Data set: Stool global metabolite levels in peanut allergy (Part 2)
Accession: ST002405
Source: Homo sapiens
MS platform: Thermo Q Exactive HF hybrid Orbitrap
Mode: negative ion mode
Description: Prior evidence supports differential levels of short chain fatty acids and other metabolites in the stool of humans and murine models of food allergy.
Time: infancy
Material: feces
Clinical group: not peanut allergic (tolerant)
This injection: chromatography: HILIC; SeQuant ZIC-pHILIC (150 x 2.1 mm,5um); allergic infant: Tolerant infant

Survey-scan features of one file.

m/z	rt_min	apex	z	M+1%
404.1043	11.19	1.1e5	-	-
227.0516	11.19	5.7e4	-	-
336.1409	11.19	5.7e4	-	-
360.1225	11.19	4.6e4	-	-
569.2311	11.19	4.5e4	-	-
135.0290	11.19	4.4e4	-	-
407.1779	11.22	1.2e5	1	15
290.1105	11.22	1.2e5	-	-
455.2371	11.22	8.5e4	-	-
127.0504	11.22	8.2e4	-	-
95.9790	11.22	8.0e4	-	-
228.1117	11.22	8.0e4	-	-
92.0463	11.22	7.8e4	-	-
170.0452	11.22	7.4e4	-	-
323.0618	11.22	7.2e4	-	-
303.0176	11.22	5.5e4	-	-
217.0293	11.22	5.4e4	-	-
273.0071	11.22	4.8e4	-	-
94.9626	11.22	4.6e4	-	-
153.0161	11.22	4.4e4	-	-
129.0913	11.22	3.9e4	-	-
249.0966	11.24	2.0e5	1	9
257.1254	11.24	1.0e5	-	-
89.0078	11.24	5.5e4	-	-
76.9688	11.24	4.9e4	-	-
117.0184	11.24	4.8e4	-	-
261.1089	11.24	4.3e4	-	-
367.1049	11.26	1.9e5	1	13
141.0161	11.26	1.2e5	-	-
253.0563	11.26	7.3e4	-	-
201.0372	11.26	7.0e4	-	-
88.0543	11.26	6.9e4	-	-
194.0383	11.26	6.1e4	-	-
266.0879	11.26	6.0e4	-	-
88.0241	11.26	5.4e4	-	-
257.0664	11.26	5.3e4	-	-
144.0657	11.26	4.4e4	-	-
366.1085	11.26	4.3e4	-	-
190.0172	11.26	3.9e4	-	-
242.0666	11.26	3.8e4	-	-
